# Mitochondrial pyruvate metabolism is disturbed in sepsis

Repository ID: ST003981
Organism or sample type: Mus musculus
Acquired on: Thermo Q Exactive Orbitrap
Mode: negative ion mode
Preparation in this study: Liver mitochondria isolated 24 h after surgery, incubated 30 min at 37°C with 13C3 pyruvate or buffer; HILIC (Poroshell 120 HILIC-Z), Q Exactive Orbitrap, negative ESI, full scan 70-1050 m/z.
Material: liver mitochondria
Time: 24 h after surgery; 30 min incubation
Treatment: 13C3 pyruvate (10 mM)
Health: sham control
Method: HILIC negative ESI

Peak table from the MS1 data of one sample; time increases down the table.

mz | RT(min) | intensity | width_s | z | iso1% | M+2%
412.269 | 29.38 | 1.3e6 | 17 | 1 | 25 | -
319.226 | 29.39 | 1.6e6 | 13 | - | - | -
293.211 | 29.42 | 1.3e6 | 13 | 1 | 25 | -
386.289 | 29.43 | 4.0e6 | 14 | 1 | 22 | -
270.206 | 29.43 | 1.3e6 | 21 | - | - | -
211.170 | 29.43 | 5.7e5 | 18 | - | - | -
183.139 | 29.43 | 5.0e5 | 20 | - | - | -
369.274 | 29.45 | 3.8e6 | 28 | 1 | 24 | -
451.305 | 29.46 | 9.1e5 | 13 | - | - | -
481.256 | 29.46 | 6.9e5 | 12 | - | - | -
491.348 | 29.46 | 5.8e5 | 43 | - | - | -
269.211 | 29.47 | 4.6e6 | 13 | 1 | 17 | -
199.170 | 29.48 | 1.3e7 | 13 | 1 | 12 | -
226.144 | 29.48 | 1.1e7 | 174 | - | - | -
250.144 | 29.50 | 4.9e6 | 13 | - | - | -
469.327 | 29.50 | 6.3e5 | 25 | - | - | -
414.332 | 29.50 | 6.0e5 | 14 | - | - | -
297.242 | 29.51 | 2.2e6 | 16 | 1 | 20 | -
441.251 | 29.53 | 1.5e7 | 11 | 1 | 20 | 3
357.273 | 29.53 | 3.8e6 | 14 | 1 | 20 | -
401.337 | 29.53 | 6.4e5 | 28 | - | - | -
211.153 | 29.55 | 1.0e6 | 16 | - | - | -
251.147 | 29.55 | 7.1e5 | 14 | - | - | -
161.045 | 29.56 | 5.6e6 | 767 | - | - | -
213.185 | 29.56 | 2.3e6 | 15 | - | - | -
337.284 | 29.56 | 1.5e6 | 16 | 1 | 25 | -
595.288 | 29.56 | 1.2e6 | 12 | 1 | 28 | -
99.009 | 29.56 | 9.0e5 | 25 | - | - | -
536.406 | 29.56 | 6.1e5 | 42 | - | - | -
451.353 | 29.56 | 5.7e5 | 28 | - | - | -
257.211 | 29.56 | 5.7e5 | 14 | - | - | -
341.125 | 29.57 | 1.7e6 | 49 | - | - | -
366.263 | 29.57 | 7.5e5 | 22 | - | - | -
443.247 | 29.57 | 7.5e5 | 11 | - | - | -
485.278 | 29.59 | 9.7e6 | 11 | 1 | 23 | 5
359.253 | 29.59 | 7.1e5 | 16 | - | - | -
449.301 | 29.60 | 1.8e6 | 14 | 1 | 28 | -
295.201 | 29.62 | 1.6e6 | 21 | 1 | 17 | -
621.294 | 29.62 | 1.3e6 | 12 | - | - | -
237.185 | 29.63 | 3.1e6 | 12 | - | - | -
294.181 | 29.63 | 3.1e6 | 2 | - | - | -
321.241 | 29.64 | 5.0e5 | 15 | - | - | -
529.304 | 29.65 | 4.2e6 | 12 | 1 | 27 | -
544.267 | 29.65 | 1.9e6 | 13 | 1 | 28 | -
479.384 | 29.65 | 7.5e5 | 18 | - | - | -
320.305 | 29.66 | 1.1e6 | 16 | - | - | -
352.247 | 29.67 | 1.6e6 | 15 | - | - | -
421.305 | 29.67 | 9.6e5 | 64 | 1 | 25 | -
568.268 | 29.67 | 1.4e6 | 14 | 1 | 34 | -
168.175 | 29.67 | 7.1e5 | 13 | - | - | -
421.378 | 29.67 | 4.7e5 | 24 | - | - | -
507.272 | 29.68 | 1.0e7 | 12 | 1 | 28 | 4
573.331 | 29.68 | 2.4e6 | 10 | 1 | 27 | -
430.327 | 29.68 | 1.2e6 | 31 | 1 | 23 | -
555.272 | 29.69 | 1.2e7 | 12 | 1 | 31 | -
531.272 | 29.69 | 1.5e6 | 12 | - | - | -
238.188 | 29.70 | 6.1e5 | 11 | - | - | -
272.222 | 29.71 | 2.8e6 | 12 | 1 | 16 | -
617.357 | 29.71 | 1.2e6 | 11 | 1 | 28 | -
324.252 | 29.71 | 1.1e6 | 27 | 1 | 23 | -
455.263 | 29.71 | 4.8e5 | 11 | - | - | -
432.220 | 29.72 | 3.9e6 | 11 | 1 | 28 | -
362.252 | 29.72 | 2.2e6 | 14 | 1 | 22 | -
439.316 | 29.72 | 1.1e6 | 40 | 1 | 24 | -
205.159 | 29.74 | 5.2e6 | 13 | - | - | -
340.247 | 29.74 | 1.6e6 | 14 | - | - | -
262.180 | 29.74 | 7.3e5 | 19 | - | - | -
379.294 | 29.75 | 8.7e5 | 16 | - | - | -
165.040 | 29.75 | 6.0e5 | 12 | - | - | -
661.383 | 29.76 | 7.2e5 | 10 | 1 | 39 | -
360.227 | 29.76 | 6.3e5 | 14 | - | - | -
269.186 | 29.76 | 5.1e5 | 13 | - | - | -
532.275 | 29.76 | 4.8e5 | 10 | - | - | -
295.226 | 29.77 | 6.7e6 | 12 | 1 | 19 | -
206.162 | 29.77 | 7.7e5 | 13 | - | - | -
557.279 | 29.78 | 6.2e5 | 12 | - | - | -
503.264 | 29.79 | 5.0e5 | 12 | - | - | -
139.076 | 29.81 | 1.9e6 | 14 | - | - | -
192.139 | 29.81 | 5.2e5 | 17 | - | - | -
327.178 | 29.82 | 8.4e5 | 13 | - | - | -
479.264 | 29.82 | 5.3e5 | 11 | - | - | -
413.300 | 29.83 | 1.2e7 | 13 | 1 | 24 | 3
389.255 | 29.83 | 1.5e6 | 13 | - | - | -
391.253 | 29.84 | 5.2e5 | 12 | - | - | -
453.332 | 29.86 | 1.7e6 | 15 | 1 | 29 | -
346.248 | 29.86 | 1.2e6 | 17 | - | - | -
435.358 | 29.86 | 5.0e5 | 18 | - | - | -
249.185 | 29.87 | 6.7e6 | 12 | 1 | 18 | -
817.499 | 29.87 | 1.2e6 | 78 | - | - | -
462.150 | 29.87 | 7.1e5 | 66 | - | - | -
621.304 | 29.88 | 1.2e6 | 13 | - | - | -
330.226 | 29.88 | 1.1e6 | 16 | 1 | 22 | -
414.284 | 29.88 | 8.1e5 | 20 | - | - | -
407.290 | 29.89 | 6.5e5 | 18 | - | - | -
399.285 | 29.90 | 9.8e5 | 18 | 1 | 26 | -
320.198 | 29.90 | 8.0e5 | 14 | - | - | -
818.502 | 29.90 | 6.8e5 | 70 | - | - | -
542.453 | 29.90 | 5.5e5 | 66 | - | - | -
622.307 | 29.90 | 4.8e5 | 12 | - | - | -
461.150 | 29.91 | 4.5e6 | 69 | - | - | -
401.129 | 29.91 | 2.4e6 | 71 | - | - | -
555.349 | 29.91 | 1.3e6 | 113 | - | - | -
296.221 | 29.92 | 2.6e6 | 15 | - | - | -
99.009 | 29.92 | 7.9e5 | 9 | - | - | -
429.332 | 29.92 | 5.0e5 | 17 | - | - | -
227.212 | 29.93 | 5.8e5 | 18 | - | - | -
297.253 | 29.94 | 6.0e5 | 15 | - | - | -
301.058 | 29.94 | 5.4e5 | 47 | - | - | -
433.306 | 29.97 | 1.7e6 | 14 | - | - | -
485.358 | 29.97 | 1.2e6 | 14 | - | - | -
463.147 | 29.97 | 6.2e5 | 66 | - | - | -
533.288 | 29.99 | 6.8e5 | 13 | - | - | -
337.203 | 30.00 | 1.1e7 | 11 | 1 | 15 | -
297.225 | 30.00 | 5.3e5 | 14 | - | - | -
397.305 | 30.01 | 1.7e6 | 16 | - | - | -
467.348 | 30.01 | 1.5e6 | 19 | 1 | 29 | -
439.103 | 30.01 | 5.5e5 | 33 | - | - | -
434.309 | 30.01 | 5.1e5 | 13 | - | - | -
347.268 | 30.01 | 4.9e5 | 14 | - | - | -
571.288 | 30.03 | 5.2e6 | 12 | 1 | 29 | 5
299.257 | 30.03 | 2.0e6 | 18 | - | - | -
407.326 | 30.04 | 9.1e5 | 31 | - | - | -
550.458 | 30.05 | 6.4e5 | 13 | 1 | 36 | -
271.226 | 30.06 | 1.2e7 | 13 | - | - | -
483.343 | 30.06 | 9.6e5 | 49 | - | - | -
557.288 | 30.07 | 8.2e5 | 12 | - | - | -
380.278 | 30.09 | 5.9e6 | 13 | - | - | -
272.230 | 30.09 | 2.2e6 | 13 | - | - | -
342.262 | 30.09 | 1.4e6 | 13 | - | - | -
213.185 | 30.11 | 1.7e6 | 14 | - | - | -
284.221 | 30.13 | 9.9e6 | 27 | 1 | 18 | -
376.268 | 30.13 | 1.8e6 | 18 | - | - | -
505.300 | 30.13 | 1.2e6 | 12 | 1 | 31 | -
483.272 | 30.13 | 1.0e6 | 12 | - | - | -
368.278 | 30.13 | 9.3e5 | 25 | - | - | -
99.009 | 30.13 | 8.3e5 | 20 | - | - | -
434.235 | 30.13 | 1.3e6 | 10 | 1 | 29 | -
437.106 | 30.13 | 1.1e6 | 38 | - | - | -
345.241 | 30.14 | 3.9e6 | 11 | 1 | 23 | -
381.282 | 30.14 | 1.2e6 | 13 | - | - | -
531.317 | 30.14 | 6.0e5 | 10 | - | - | -
424.305 | 30.14 | 5.1e5 | 19 | - | - | -
509.288 | 30.15 | 1.1e7 | 11 | 1 | 24 | 4
299.232 | 30.15 | 3.4e6 | 13 | 1 | 15 | -
340.201 | 30.15 | 2.2e6 | 13 | 1 | 9 | -
377.271 | 30.15 | 1.0e6 | 247 | - | - | -
496.267 | 30.16 | 1.1e6 | 13 | 1 | 26 | -
381.229 | 30.17 | 7.8e6 | 10 | 1 | 19 | -
369.274 | 30.17 | 2.7e6 | 16 | 1 | 22 | -
339.197 | 30.19 | 1.0e7 | 13 | - | - | -
554.346 | 30.19 | 4.6e6 | 122 | - | - | -
321.241 | 30.19 | 1.9e6 | 11 | 1 | 20 | -
351.251 | 30.19 | 1.5e6 | 12 | - | - | -
429.295 | 30.19 | 1.2e6 | 13 | 1 | 22 | -
653.300 | 30.19 | 5.3e5 | 9 | - | - | -
597.304 | 30.22 | 3.5e6 | 11 | - | - | -
405.310 | 30.22 | 5.1e5 | 12 | - | - | -
376.260 | 30.23 | 1.7e6 | 12 | 1 | 24 | 34
386.289 | 30.23 | 1.1e6 | 16 | - | - | -
405.285 | 30.23 | 1.1e6 | 11 | 1 | 21 | -
354.262 | 30.24 | 1.4e7 | 13 | 1 | 22 | -
142.123 | 30.24 | 3.6e6 | 16 | 1 | 10 | -
567.287 | 30.24 | 5.5e5 | 11 | - | - | -
197.154 | 30.25 | 1.6e6 | 14 | 1 | 14 | -
213.074 | 30.25 | 4.8e5 | 7 | - | - | -
425.256 | 30.27 | 4.4e6 | 10 | 1 | 21 | -
393.310 | 30.27 | 1.6e6 | 15 | 1 | 25 | -
319.226 | 30.29 | 1.3e6 | 20 | - | - | -
430.363 | 30.30 | 2.0e6 | 17 | 1 | 27 | -
598.307 | 30.30 | 1.0e6 | 11 | - | - | -
275.200 | 30.30 | 8.1e5 | 12 | - | - | -
370.342 | 30.30 | 6.4e5 | 16 | - | - | -
559.304 | 30.31 | 5.6e5 | 11 | - | - | -
345.192 | 30.31 | 4.9e5 | 13 | - | - | -
478.328 | 30.32 | 6.5e5 | 12 | - | - | -
418.306 | 30.32 | 6.2e5 | 11 | - | - | -
297.242 | 30.34 | 1.2e7 | 12 | 1 | 21 | -
469.283 | 30.34 | 2.3e6 | 10 | 1 | 23 | -
769.500 | 30.34 | 7.2e5 | 89 | - | - | -
341.278 | 30.34 | 4.6e5 | 45 | - | - | -
487.353 | 30.35 | 5.3e5 | 24 | - | - | -
393.292 | 30.35 | 5.0e5 | 8 | - | - | -
431.311 | 30.36 | 9.4e5 | 21 | - | - | -
426.368 | 30.36 | 5.3e5 | 43 | - | - | -
513.309 | 30.38 | 1.2e6 | 11 | 1 | 24 | -
304.226 | 30.38 | 7.4e5 | 18 | - | - | -
361.185 | 30.38 | 6.4e5 | 11 | - | - | -
409.234 | 30.42 | 7.3e5 | 13 | - | - | -
585.304 | 30.42 | 4.6e5 | 10 | - | - | -
239.201 | 30.43 | 1.9e6 | 29 | - | - | -
196.170 | 30.43 | 1.7e6 | 22 | - | - | -
416.300 | 30.43 | 1.6e6 | 22 | 1 | 25 | -
406.269 | 30.43 | 1.4e6 | 13 | 1 | 20 | -
583.380 | 30.43 | 8.3e5 | 106 | - | - | -
404.303 | 30.43 | 6.8e5 | 18 | - | - | -
253.207 | 30.43 | 5.8e5 | 13 | - | - | -
557.336 | 30.43 | 5.1e5 | 11 | - | - | -
381.274 | 30.43 | 4.7e5 | 25 | - | - | -
368.326 | 30.44 | 2.1e6 | 20 | 1 | 25 | -
346.247 | 30.44 | 1.8e6 | 12 | 1 | 22 | -
114.092 | 30.44 | 1.6e6 | 25 | - | - | -
401.300 | 30.44 | 1.4e6 | 63 | - | - | -
321.208 | 30.44 | 1.1e6 | 10 | - | - | -
99.009 | 30.44 | 7.4e5 | 20 | - | - | -
353.315 | 30.44 | 5.6e5 | 14 | - | - | -
441.368 | 30.44 | 5.3e5 | 17 | - | - | -
428.348 | 30.45 | 3.9e6 | 14 | 1 | 25 | -
496.411 | 30.45 | 1.5e6 | 18 | 1 | 32 | -
272.222 | 30.45 | 8.0e5 | 13 | - | - | -
415.316 | 30.46 | 1.3e7 | 29 | 1 | 24 | -
413.337 | 30.46 | 1.3e6 | 17 | - | - | -
227.212 | 30.49 | 6.2e6 | 16 | 1 | 14 | -
427.316 | 30.49 | 5.3e6 | 16 | 1 | 21 | -
286.237 | 30.49 | 5.1e5 | 19 | - | - | -
391.272 | 30.50 | 2.1e6 | 35 | 1 | 20 | 35
403.271 | 30.50 | 1.5e6 | 15 | 1 | 18 | 30
139.076 | 30.50 | 9.8e5 | 19 | - | - | -
158.118 | 30.51 | 9.6e6 | 39 | 1 | 9 | -
254.370 | 30.51 | 5.5e6 | 2 | - | - | -
284.241 | 30.51 | 7.1e5 | 14 | - | - | -
393.292 | 30.51 | 5.4e5 | 3 | - | - | -
417.322 | 30.52 | 5.3e5 | 20 | - | - | -
253.364 | 30.56 | 9.1e6 | 3 | - | - | -
413.373 | 30.56 | 5.3e6 | 13 | 1 | 27 | -
240.232 | 30.56 | 9.5e5 | 13 | - | - | -
628.502 | 30.56 | 4.8e5 | 75 | - | - | -
392.290 | 30.58 | 5.2e6 | 277 | 1 | 8 | -
643.318 | 30.58 | 1.4e6 | 13 | 1 | 33 | -
248.201 | 30.58 | 8.4e5 | 14 | - | - | -
212.069 | 30.58 | 4.7e5 | 21 | - | - | -
486.390 | 30.59 | 7.1e5 | 51 | - | - | -
283.237 | 30.59 | 4.2e6 | 16 | - | - | -
501.353 | 30.59 | 8.3e5 | 17 | 1 | 25 | -
227.201 | 30.60 | 1.0e7 | 2 | - | - | -
253.364 | 30.61 | 1.1e7 | 6 | 1 | 3 | -
252.357 | 30.61 | 1.5e6 | 12 | - | - | -
422.326 | 30.61 | 6.6e5 | 30 | - | - | -
415.352 | 30.61 | 6.4e5 | 27 | - | - | -
353.278 | 30.62 | 1.3e6 | 15 | 1 | 26 | -
586.645 | 30.62 | 5.1e5 | 11 | - | - | -
470.367 | 30.62 | 5.0e5 | 32 | - | - | -
393.293 | 30.62 | 4.7e5 | 14 | - | - | -
213.074 | 30.63 | 4.7e5 | 7 | - | - | -
526.458 | 30.64 | 1.5e6 | 19 | 1 | 32 | -
99.009 | 30.64 | 7.0e5 | 3 | - | - | -
580.361 | 30.66 | 6.2e5 | 95 | 1 | 34 | -
480.308 | 30.67 | 1.7e6 | 91 | 1 | 27 | -
619.318 | 30.68 | 1.7e6 | 13 | 1 | 34 | -
325.215 | 30.69 | 3.9e6 | 12 | 1 | 24 | -
424.341 | 30.69 | 1.9e6 | 17 | 1 | 26 | -
468.379 | 30.69 | 1.2e6 | 14 | 1 | 29 | -
627.498 | 30.69 | 1.1e6 | 85 | - | - | -
172.098 | 30.70 | 3.1e6 | 17 | 1 | 9 | -
338.268 | 30.71 | 8.1e5 | 13 | - | - | -
408.358 | 30.71 | 6.7e5 | 16 | - | - | -
417.331 | 30.72 | 2.8e6 | 26 | - | - | -
369.274 | 30.72 | 1.3e6 | 16 | 1 | 25 | -
323.257 | 30.72 | 5.3e5 | 16 | - | - | -
241.216 | 30.74 | 5.4e6 | 14 | 1 | 16 | -
499.338 | 30.74 | 5.7e5 | 17 | - | - | -
125.097 | 30.74 | 5.5e5 | 18 | - | - | -
229.207 | 30.74 | 5.3e5 | 13 | - | - | -
355.294 | 30.75 | 6.4e6 | 28 | 1 | 21 | -
418.335 | 30.75 | 7.1e5 | 15 | - | - | -
429.395 | 30.75 | 5.7e5 | 13 | - | - | -
353.267 | 30.78 | 8.8e5 | 16 | - | - | -
483.379 | 30.79 | 2.3e6 | 19 | 1 | 30 | -
423.357 | 30.79 | 5.4e5 | 20 | - | - | -
299.268 | 30.80 | 1.3e6 | 26 | - | - | -
254.248 | 30.81 | 2.4e6 | 14 | 1 | 16 | -
403.316 | 30.81 | 7.9e5 | 59 | - | - | -
99.009 | 30.81 | 7.3e5 | 15 | - | - | -
427.389 | 30.82 | 1.4e7 | 14 | 1 | 27 | -
318.242 | 30.82 | 4.2e6 | 12 | 1 | 20 | -
530.369 | 30.82 | 8.2e5 | 14 | - | - | -
303.222 | 30.82 | 6.6e5 | 13 | - | - | -
324.252 | 30.82 | 6.0e5 | 13 | - | - | -
633.492 | 30.82 | 5.0e5 | 16 | - | - | -
588.466 | 30.82 | 2.3e6 | 62 | 1 | 37 | -
239.059 | 30.83 | 4.8e5 | 13 | - | - | -
213.074 | 30.84 | 5.4e5 | 28 | - | - | -
382.294 | 30.86 | 3.0e6 | 14 | 1 | 25 | -
286.237 | 30.86 | 4.9e5 | 15 | - | - | -
444.343 | 30.87 | 1.3e6 | 18 | - | - | -
384.172 | 30.87 | 4.8e5 | 109 | - | - | -
473.281 | 30.88 | 5.4e6 | 10 | 1 | 29 | -
407.326 | 30.88 | 7.8e5 | 20 | - | - | -
322.273 | 30.88 | 4.8e5 | 13 | - | - | -
409.342 | 30.89 | 8.0e5 | 33 | 1 | 28 | -
359.289 | 30.91 | 1.0e6 | 27 | 1 | 22 | -
265.216 | 30.92 | 8.2e5 | 13 | - | - | -
384.321 | 30.92 | 7.1e5 | 18 | - | - | -
524.298 | 30.93 | 3.9e6 | 14 | 1 | 28 | -
471.331 | 30.94 | 9.3e5 | 11 | - | - | -
99.009 | 30.95 | 7.4e5 | 10 | - | - | -
471.379 | 30.95 | 5.5e5 | 21 | - | - | -
401.337 | 30.99 | 1.6e6 | 20 | - | - | -
595.318 | 30.99 | 1.2e6 | 13 | 1 | 33 | -
332.269 | 30.99 | 7.3e5 | 101 | - | - | -
255.223 | 31.00 | 9.4e5 | 4 | - | - | -
455.420 | 31.00 | 5.9e5 | 15 | 1 | 30 | -
388.295 | 31.01 | 5.4e5 | 12 | - | - | -
299.200 | 31.03 | 6.1e5 | 13 | - | - | -
312.252 | 31.03 | 5.3e5 | 26 | - | - | -
299.257 | 31.04 | 4.8e6 | 14 | 1 | 22 | -
397.305 | 31.04 | 1.2e6 | 15 | - | - | -
843.514 | 31.04 | 1.2e6 | 61 | - | - | -
585.491 | 31.04 | 1.2e6 | 9 | 1 | 39 | -
455.347 | 31.04 | 7.9e5 | 18 | 1 | 26 | -
442.363 | 31.05 | 4.6e5 | 13 | - | - | -
253.223 | 31.06 | 5.1e5 | 11 | - | - | -
448.316 | 31.08 | 6.6e5 | 14 | - | - | -
383.172 | 31.09 | 4.4e6 | 132 | - | - | -
314.268 | 31.09 | 6.7e5 | 10 | - | - | -
585.342 | 31.09 | 5.1e5 | 12 | - | - | -
323.151 | 31.10 | 9.8e5 | 86 | - | - | -
99.009 | 31.10 | 8.7e5 | 5 | - | - | -
376.320 | 31.13 | 6.5e5 | 22 | - | - | -
632.492 | 31.14 | 6.8e5 | 38 | - | - | -
327.219 | 31.15 | 1.2e6 | 6 | - | - | -
212.069 | 31.15 | 4.8e5 | 17 | - | - | -
621.333 | 31.16 | 1.5e6 | 13 | 1 | 31 | -
822.562 | 31.16 | 5.5e5 | 12 | 1 | 44 | -
581.457 | 31.16 | 4.8e5 | 6 | 1 | 54 | -
524.277 | 31.17 | 5.4e6 | 24 | 1 | 29 | -
673.522 | 31.17 | 1.5e6 | 14 | 1 | 50 | -
773.591 | 31.17 | 6.9e5 | 13 | 1 | 61 | -
844.517 | 31.17 | 6.6e5 | 60 | 1 | 27 | -
437.235 | 31.17 | 5.0e5 | 11 | - | - | -
655.472 | 31.18 | 1.0e7 | 10 | 1 | 48 | 13
659.506 | 31.18 | 5.5e6 | 13 | 1 | 43 | 10
283.241 | 31.18 | 1.4e6 | 12 | 1 | 23 | -
409.234 | 31.18 | 8.4e5 | 11 | - | - | -
443.347 | 31.19 | 6.8e5 | 64 | - | - | -
811.529 | 31.19 | 5.3e5 | 88 | - | - | -
363.207 | 31.20 | 6.8e6 | 13 | 1 | 24 | 30
501.280 | 31.20 | 2.0e6 | 24 | - | - | -
755.628 | 31.20 | 7.3e5 | 9 | 1 | 46 | -
366.208 | 31.21 | 5.5e5 | 11 | - | - | -
254.248 | 31.24 | 3.1e6 | 13 | 1 | 18 | -
325.272 | 31.24 | 7.9e5 | 14 | - | - | -
99.009 | 31.24 | 7.8e5 | 5 | - | - | -
439.316 | 31.25 | 1.2e6 | 15 | 1 | 27 | -
528.474 | 31.25 | 8.9e5 | 43 | - | - | -
241.216 | 31.25 | 1.0e7 | 9 | 1 | 15 | -
327.243 | 31.25 | 1.4e6 | 8 | - | - | -
500.277 | 31.27 | 7.3e6 | 24 | - | - | -
556.385 | 31.27 | 1.2e6 | 13 | 1 | 37 | -
868.517 | 31.27 | 8.7e5 | 38 | - | - | -
454.352 | 31.27 | 6.5e5 | 12 | - | - | -
283.237 | 31.27 | 5.9e5 | 7 | - | - | -
808.510 | 31.27 | 4.7e5 | 43 | - | - | -
476.277 | 31.29 | 3.4e6 | 23 | - | - | -
100.926 | 31.29 | 6.0e5 | 177 | - | - | -
303.221 | 31.30 | 1.9e6 | 6 | 1 | 22 | -
631.472 | 31.31 | 7.4e6 | 9 | 1 | 47 | 12
477.280 | 31.32 | 8.6e5 | 18 | - | - | -
731.628 | 31.32 | 6.2e5 | 6 | - | - | -
306.241 | 31.32 | 5.6e5 | 4 | - | - | -
447.342 | 31.32 | 4.9e5 | 13 | - | - | -
303.242 | 31.33 | 2.3e6 | 6 | - | - | -
303.217 | 31.33 | 1.2e6 | 11 | - | - | -
887.561 | 31.33 | 1.0e6 | 42 | - | - | -
810.526 | 31.33 | 9.7e5 | 93 | - | - | -
385.234 | 31.33 | 8.4e5 | 13 | - | - | -
75.810 | 31.33 | 6.2e5 | 13 | - | - | -
303.248 | 31.33 | 4.8e5 | 10 | - | - | -
867.513 | 31.34 | 1.8e6 | 38 | - | - | -
303.245 | 31.34 | 7.2e5 | 5 | - | - | -
393.292 | 31.34 | 5.0e5 | 9 | - | - | -
425.336 | 31.35 | 2.2e6 | 15 | 1 | 30 | -
682.576 | 31.35 | 5.9e5 | 10 | - | - | -
267.243 | 31.36 | 1.4e6 | 18 | 1 | 21 | -
609.479 | 31.36 | 1.2e6 | 11 | - | - | -
413.234 | 31.36 | 7.9e5 | 13 | - | - | -
303.240 | 31.37 | 2.4e6 | 13 | - | - | -
305.238 | 31.38 | 8.3e6 | 13 | 1 | 7 | -
102.932 | 31.38 | 6.1e5 | 92 | - | - | -
607.472 | 31.39 | 1.2e7 | 11 | 1 | 45 | -
279.223 | 31.39 | 3.7e6 | 4 | 1 | 15 | -
650.525 | 31.39 | 1.0e6 | 12 | - | - | -
399.219 | 31.39 | 5.6e5 | 13 | - | - | -
635.506 | 31.40 | 5.9e6 | 14 | - | - | -
387.320 | 31.40 | 4.4e6 | 17 | 1 | 22 | -
493.363 | 31.40 | 2.2e6 | 11 | 1 | 23 | -
339.299 | 31.40 | 1.7e6 | 15 | 1 | 24 | -
749.591 | 31.40 | 9.8e5 | 15 | - | - | -
745.500 | 31.40 | 6.3e5 | 40 | 1 | 59 | -
637.513 | 31.40 | 5.9e5 | 13 | - | - | -
888.564 | 31.40 | 5.9e5 | 42 | - | - | -
583.472 | 31.41 | 1.2e7 | 9 | 1 | 40 | 10
101.934 | 31.41 | 2.3e6 | 183 | - | - | -
128.950 | 31.41 | 1.5e6 | 177 | - | - | -
304.226 | 31.41 | 6.8e5 | 6 | - | - | -
145.014 | 31.41 | 6.8e5 | 71 | - | - | -
393.293 | 31.41 | 5.8e5 | 9 | - | - | -
72.717 | 31.41 | 4.9e5 | 10 | - | - | -
339.207 | 31.42 | 5.6e6 | 13 | 1 | 26 | 35
325.236 | 31.42 | 8.1e5 | 13 | - | - | -
133.923 | 31.42 | 6.6e5 | 43 | - | - | -
